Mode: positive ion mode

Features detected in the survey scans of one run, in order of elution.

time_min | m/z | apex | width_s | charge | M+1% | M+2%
7.42 | 143.964 | 1.0e1 | 8 | - | - | -
7.42 | 112.020 | 3.5e1 | 2 | - | - | -
7.42 | 241.885 | 1.4e1 | 10 | - | - | -
7.43 | 158.007 | 1.5e1 | 4 | - | - | -
7.44 | 171.994 | 1.4e1 | 4 | - | - | -
7.45 | 128.955 | 4.7e1 | 15 | - | - | -
7.46 | 111.986 | 2.1e1 | 8 | - | - | -
7.48 | 238.071 | 3.2e1 | 4 | - | - | -
7.48 | 100.511 | 1.9e1 | 9 | - | - | -
7.48 | 285.069 | 1.9e1 | 6 | - | - | -
7.48 | 323.084 | 4.7e1 | 3 | - | - | -
7.48 | 510.195 | 2.3e1 | 4 | - | - | -
7.48 | 279.101 | 1.6e1 | 5 | - | - | -
7.48 | 123.119 | 1.4e1 | 3 | - | - | -
7.48 | 111.520 | 1.2e1 | 5 | - | - | -
7.48 | 114.974 | 1.0e1 | 11 | - | - | -
7.49 | 112.017 | 3.3e1 | 19 | - | - | -
7.49 | 102.091 | 6.1e0 | 4 | - | - | -
7.50 | 323.089 | 5.1e1 | 5 | 1 | 30 | -
7.50 | 283.065 | 2.5e1 | 4 | - | - | -
7.53 | 171.104 | 2.3e1 | 7 | - | - | -
7.53 | 386.180 | 1.9e1 | 6 | - | - | -
7.53 | 1044.642 | 9.1e0 | 4 | - | - | -
7.54 | 159.120 | 5.2e1 | 6 | - | - | -
7.54 | 712.413 | 3.5e1 | 4 | - | - | -
7.54 | 1097.554 | 2.3e1 | 5 | - | - | -
7.55 | 507.376 | 5.2e1 | 4 | - | - | -
7.55 | 177.132 | 5.0e1 | 4 | - | - | -
7.55 | 683.471 | 3.8e1 | 5 | - | - | -
7.55 | 348.285 | 3.7e1 | 4 | - | - | -
7.55 | 699.436 | 1.6e1 | 4 | - | - | -
7.55 | 880.301 | 1.1e1 | 9 | - | - | -
7.55 | 123.117 | 9.1e0 | 4 | - | - | -
7.55 | 111.084 | 8.1e0 | 3 | - | - | -
7.55 | 720.242 | 7.5e0 | 4 | - | - | -
7.56 | 362.302 | 4.3e1 | 5 | - | - | -
7.56 | 196.147 | 3.9e1 | 9 | - | - | -
7.56 | 1100.578 | 2.5e1 | 4 | - | - | -
7.56 | 133.102 | 2.4e1 | 4 | - | - | -
7.56 | 607.464 | 2.3e1 | 2 | - | - | -
7.56 | 179.142 | 1.7e1 | 5 | - | - | -
7.57 | 613.318 | 4.6e1 | 4 | - | - | -
7.57 | 267.069 | 3.6e1 | 6 | - | - | -
7.57 | 596.309 | 2.1e1 | 6 | - | - | -
7.57 | 125.101 | 1.1e1 | 5 | - | - | -
7.57 | 995.480 | 9.1e0 | 4 | - | - | -
7.58 | 362.292 | 3.2e1 | 4 | - | - | -
7.58 | 186.962 | 3.0e1 | 5 | - | - | -
7.59 | 278.227 | 4.4e1 | 7 | - | - | -
7.59 | 376.305 | 2.4e1 | 5 | - | - | -
7.59 | 481.319 | 2.0e1 | 4 | - | - | -
7.59 | 112.959 | 1.0e1 | 8 | - | - | -
7.59 | 195.586 | 8.1e0 | 5 | - | - | -
7.64 | 268.080 | 2.9e1 | 5 | - | - | -
7.64 | 277.090 | 1.5e1 | 3 | - | - | -
7.64 | 984.461 | 9.8e0 | 4 | - | - | -
7.64 | 136.126 | 7.1e0 | 5 | - | - | -
7.64 | 121.104 | 3.2e1 | 10 | - | - | -
7.64 | 866.389 | 2.8e1 | 4 | - | - | -
7.64 | 167.145 | 2.4e1 | 5 | - | - | -
7.64 | 155.115 | 8.1e0 | 5 | - | - | -
7.64 | 113.094 | 8.1e0 | 4 | - | - | -
7.65 | 135.117 | 4.8e1 | 7 | - | - | -
7.65 | 119.087 | 4.5e1 | 10 | - | - | -
7.65 | 596.317 | 3.0e1 | 4 | - | - | -
7.65 | 583.358 | 1.3e1 | 5 | - | - | -
7.65 | 869.384 | 9.1e0 | 4 | - | - | -
7.65 | 982.487 | 8.1e0 | 4 | - | - | -
7.66 | 137.134 | 5.3e1 | 4 | - | - | -
7.66 | 133.103 | 4.7e1 | 6 | - | - | -
7.66 | 453.286 | 4.3e1 | 7 | - | - | -
7.66 | 749.308 | 3.4e1 | 5 | - | - | -
7.66 | 603.327 | 3.4e1 | 5 | - | - | -
7.66 | 215.164 | 1.6e1 | 7 | - | - | -
7.66 | 376.311 | 1.2e1 | 4 | - | - | -
7.66 | 488.243 | 1.1e1 | 4 | - | - | -
7.66 | 251.075 | 1.0e1 | 4 | - | - | -
7.67 | 215.169 | 1.9e1 | 5 | - | - | -
7.67 | 236.075 | 9.1e0 | 5 | - | - | -
7.68 | 105.073 | 2.9e1 | 6 | - | - | -
7.68 | 213.148 | 2.1e1 | 2 | - | - | -
7.68 | 750.325 | 2.0e1 | 5 | - | - | -
7.68 | 107.089 | 1.4e1 | 8 | - | - | -
7.69 | 273.085 | 3.7e1 | 7 | - | - | -
7.69 | 198.163 | 3.7e1 | 4 | - | - | -
7.69 | 486.242 | 2.3e1 | 4 | - | - | -
7.69 | 369.020 | 1.0e1 | 3 | - | - | -
7.70 | 101.067 | 6.1e0 | 5 | - | - | -
7.72 | 158.007 | 1.0e1 | 4 | - | - | -
7.72 | 538.153 | 9.1e0 | 5 | - | - | -
7.72 | 224.043 | 6.3e0 | 5 | - | - | -
7.73 | 110.019 | 2.1e1 | 12 | - | - | -
7.73 | 239.076 | 1.9e1 | 8 | - | - | -
7.73 | 100.511 | 1.5e1 | 10 | - | - | -
7.73 | 114.973 | 9.1e0 | 3 | - | - | -
7.74 | 111.987 | 1.6e1 | 4 | - | - | -
7.75 | 169.979 | 1.6e1 | 8 | - | - | -
7.75 | 752.291 | 1.0e1 | 3 | - | - | -
7.75 | 268.079 | 2.3e1 | 3 | - | - | -
7.75 | 198.154 | 1.3e1 | 5 | - | - | -
7.76 | 105.070 | 1.3e1 | 4 | - | - | -
7.77 | 485.239 | 3.6e1 | 3 | - | - | -
7.77 | 112.520 | 8.1e0 | 4 | - | - | -
7.79 | 115.965 | 1.7e1 | 6 | - | - | -
7.80 | 159.969 | 1.1e1 | 5 | - | - | -
7.81 | 112.963 | 1.5e1 | 5 | - | - | -
7.81 | 128.954 | 4.7e1 | 6 | - | - | -
7.82 | 141.964 | 5.3e1 | 10 | - | - | -
7.82 | 145.930 | 1.2e1 | 4 | - | - | -
7.83 | 141.961 | 4.4e1 | 9 | - | - | -
7.83 | 100.508 | 1.5e1 | 7 | - | - | -
7.85 | 158.009 | 2.0e1 | 6 | - | - | -
7.86 | 112.954 | 1.4e1 | 3 | - | - | -
7.86 | 112.020 | 3.0e1 | 4 | - | - | -
7.86 | 154.988 | 2.0e1 | 4 | - | - | -
7.87 | 679.258 | 2.9e1 | 5 | - | - | -
7.87 | 505.281 | 2.6e1 | 6 | - | - | -
7.87 | 569.344 | 1.1e1 | 3 | - | - | -
7.88 | 607.322 | 3.9e1 | 9 | - | - | -
7.88 | 1461.664 | 1.7e1 | 3 | - | - | -
7.88 | 620.234 | 1.4e1 | 6 | - | - | -
7.88 | 117.962 | 1.0e1 | 5 | - | - | -
7.89 | 257.230 | 5.2e1 | 9 | - | - | -
7.89 | 640.264 | 2.7e1 | 6 | - | - | -
7.90 | 602.361 | 3.1e1 | 4 | - | - | -
7.90 | 680.283 | 3.0e1 | 9 | - | - | -
7.90 | 319.272 | 7.0e0 | 5 | - | - | -
7.91 | 283.249 | 4.1e1 | 8 | - | - | -
7.91 | 179.148 | 7.1e0 | 3 | - | - | -
7.92 | 182.991 | 1.9e1 | 5 | - | - | -
7.92 | 529.287 | 1.2e1 | 8 | - | - | -
7.92 | 636.246 | 3.2e1 | 3 | - | - | -
7.92 | 139.984 | 1.4e1 | 5 | - | - | -
7.92 | 605.315 | 9.1e0 | 4 | - | - | -
7.93 | 506.303 | 1.0e1 | 3 | - | - | -
7.94 | 302.261 | 1.9e1 | 5 | - | - | -
7.96 | 299.236 | 2.9e1 | 6 | - | - | -
7.97 | 186.960 | 4.6e1 | 20 | - | - | -
7.97 | 620.234 | 1.1e1 | 3 | - | - | -
7.97 | 112.520 | 7.1e0 | 6 | - | - | -
7.97 | 111.986 | 2.1e1 | 6 | - | - | -
7.97 | 172.001 | 1.6e1 | 7 | - | - | -
7.97 | 231.056 | 1.1e1 | 4 | - | - | -
7.99 | 241.887 | 1.4e1 | 3 | - | - | -
7.99 | 127.039 | 8.1e0 | 7 | - | - | -
8.00 | 485.304 | 1.2e1 | 6 | - | - | -
8.01 | 283.245 | 2.4e1 | 6 | - | - | -
8.02 | 547.298 | 2.4e1 | 4 | - | - | -
8.02 | 568.327 | 2.2e1 | 5 | - | - | -
8.02 | 100.510 | 1.8e1 | 15 | - | - | -
8.03 | 186.957 | 4.6e1 | 6 | - | - | -
8.05 | 505.284 | 1.1e1 | 4 | - | - | -
8.07 | 550.328 | 3.8e1 | 3 | - | - | -
8.08 | 111.521 | 1.8e1 | 5 | - | - | -
8.08 | 258.895 | 1.0e1 | 5 | - | - | -
8.08 | 303.894 | 9.1e0 | 3 | - | - | -
8.09 | 169.979 | 1.6e1 | 4 | - | - | -
8.10 | 111.986 | 2.5e1 | 4 | - | - | -
8.11 | 169.984 | 1.7e1 | 6 | - | - | -
8.12 | 184.988 | 1.6e1 | 4 | - | - | -
8.12 | 143.963 | 1.4e1 | 12 | - | - | -
8.13 | 154.993 | 2.0e1 | 6 | - | - | -
8.14 | 186.963 | 4.7e1 | 3 | - | - | -
8.15 | 117.965 | 8.1e0 | 4 | - | - | -
8.17 | 139.992 | 1.8e1 | 3 | - | - | -
8.17 | 182.983 | 1.4e1 | 5 | - | - | -
8.17 | 144.983 | 7.1e0 | 3 | - | - | -
8.19 | 303.890 | 1.4e1 | 3 | - | - | -
8.20 | 117.931 | 8.1e0 | 4 | - | - | -
8.21 | 112.964 | 1.2e1 | 4 | - | - | -
8.23 | 182.990 | 1.4e1 | 6 | - | - | -
8.24 | 100.509 | 1.7e1 | 10 | - | - | -
8.26 | 110.020 | 3.1e1 | 51 | - | - | -
8.26 | 139.995 | 2.0e1 | 4 | - | - | -
8.26 | 140.998 | 1.1e1 | 7 | - | - | -
8.26 | 243.897 | 9.1e0 | 4 | - | - | -
8.27 | 111.523 | 1.4e1 | 7 | - | - | -
8.27 | 117.960 | 1.3e1 | 4 | - | - | -
8.27 | 113.020 | 1.2e1 | 19 | - | - | -
8.28 | 100.014 | 6.1e0 | 7 | - | - | -
8.29 | 165.987 | 9.1e0 | 7 | - | - | -
8.30 | 112.959 | 1.2e1 | 4 | - | - | -
8.30 | 158.011 | 1.3e1 | 4 | - | - | -
8.30 | 114.974 | 1.0e1 | 4 | - | - | -
8.31 | 186.963 | 4.7e1 | 3 | - | - | -
8.32 | 137.988 | 7.6e0 | 7 | - | - | -
8.33 | 172.001 | 1.4e1 | 4 | - | - | -
8.34 | 156.964 | 1.2e1 | 5 | - | - | -
8.34 | 127.977 | 8.0e0 | 4 | - | - | -
8.35 | 111.985 | 2.3e1 | 20 | - | - | -
8.37 | 184.991 | 1.9e1 | 9 | - | - | -
8.37 | 565.295 | 1.0e1 | 4 | - | - | -
8.38 | 112.017 | 4.5e1 | 15 | - | - | -
8.38 | 115.969 | 1.8e1 | 7 | - | - | -
8.39 | 171.993 | 1.4e1 | 4 | - | - | -
8.40 | 111.520 | 1.1e1 | 13 | - | - | -
8.41 | 158.008 | 1.6e1 | 9 | - | - | -
8.41 | 112.514 | 6.1e0 | 4 | - | - | -
8.41 | 711.380 | 6.1e0 | 6 | - | - | -
8.42 | 139.989 | 2.0e1 | 4 | - | - | -
